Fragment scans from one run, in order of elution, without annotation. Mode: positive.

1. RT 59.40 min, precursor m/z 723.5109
184.047 <508>; 184.993 <193>; 186.027 <113>; 340.384 <51>; 364.330 <72>; 371.130 <85>; 372.225 <62>; 373.115 <61>; 598.694 <80>; 599.651 <336>; 625.691 <79>; 663.505 <473>; 664.549 <999>; 665.609 <77>; 667.649 <235>; 704.875 <182>; 705.749 <305>; 706.589 <200>

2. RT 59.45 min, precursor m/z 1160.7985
368.363 <218>; 529.667 <240>; 545.351 <276>; 557.347 <230>; 593.643 <387>; 651.842 <193>; 711.642 <252>; 790.835 <693>; 791.864 <699>; 876.780 <203>; 878.716 <268>; 934.929 <655>; 997.872 <377>; 998.992 <999>; 1016.968 <446>; 1063.402 <271>; 1142.786 <768>; 1144.065 <219>

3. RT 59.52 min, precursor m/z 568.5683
550.674 <999>; 551.408 <57>

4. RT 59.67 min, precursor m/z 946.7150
156.976 <43>; 170.073 <42>; 181.971 <51>; 184.072 <473>; 252.268 <87>; 264.268 <999>; 282.278 <189>; 283.333 <43>; 284.334 <52>; 303.243 <47>; 314.955 <42>; 364.269 <48>; 539.660 <43>; 568.717 <45>; 673.177 <53>

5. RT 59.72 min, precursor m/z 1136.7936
394.450 <497>; 395.408 <314>; 539.591 <236>; 554.533 <372>; 568.830 <260>; 650.759 <999>; 767.964 <435>; 804.956 <316>; 806.898 <378>; 812.674 <648>; 975.117 <699>; 1019.965 <400>; 1065.339 <317>; 1066.664 <229>; 1079.071 <416>; 1101.346 <657>; 1102.138 <340>; 1119.348 <849>

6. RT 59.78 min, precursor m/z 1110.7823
364.391 <237>; 399.341 <166>; 474.372 <150>; 498.495 <123>; 506.304 <229>; 577.722 <175>; 606.756 <208>; 624.850 <213>; 726.755 <126>; 770.231 <194>; 826.808 <187>; 903.981 <147>; 942.003 <129>; 980.731 <124>; 1023.179 <145>; 1036.834 <160>; 1081.940 <203>; 1093.160 <999>

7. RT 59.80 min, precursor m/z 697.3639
305.294 <184>; 323.335 <999>; 339.989 <279>; 566.675 <129>; 599.677 <42>; 641.647 <48>; 678.844 <133>; 680.210 <830>

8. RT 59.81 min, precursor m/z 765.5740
116.107 <144>; 123.117 <75>; 144.102 <74>; 144.138 <463>; 184.073 <999>; 185.077 <342>; 186.077 <238>; 262.253 <63>; 340.320 <202>; 365.340 <158>; 366.343 <154>

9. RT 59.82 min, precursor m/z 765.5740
184.017 <999>; 184.976 <347>; 185.998 <228>; 262.308 <90>; 340.323 <251>; 365.317 <668>; 366.365 <381>; 378.338 <125>; 379.266 <128>; 509.426 <158>; 580.581 <76>; 584.646 <228>; 585.696 <188>; 624.606 <244>; 662.601 <123>; 667.674 <89>; 705.636 <89>; 747.719 <208>

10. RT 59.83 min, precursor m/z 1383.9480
628.794 <218>; 697.469 <459>; 734.644 <255>; 756.592 <412>; 773.868 <292>; 784.907 <346>; 788.836 <548>; 789.823 <999>; 804.895 <351>; 816.877 <258>; 1129.780 <198>; 1175.157 <256>; 1253.085 <270>; 1317.949 <263>; 1331.091 <267>; 1353.180 <215>; 1366.282 <334>; 1367.261 <577>

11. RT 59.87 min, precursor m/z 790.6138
184.094 <601>; 185.073 <152>; 186.091 <52>; 605.668 <999>

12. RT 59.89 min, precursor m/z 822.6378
184.017 <695>; 681.654 <999>; 762.692 <88>; 763.676 <259>

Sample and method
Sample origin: Homo sapiens
Mass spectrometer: LTQ Orbitrap Velos
Material: primary lung fibroblasts
Method: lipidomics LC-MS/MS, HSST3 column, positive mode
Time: 48 h
Treatment: mock infection (control)
Project: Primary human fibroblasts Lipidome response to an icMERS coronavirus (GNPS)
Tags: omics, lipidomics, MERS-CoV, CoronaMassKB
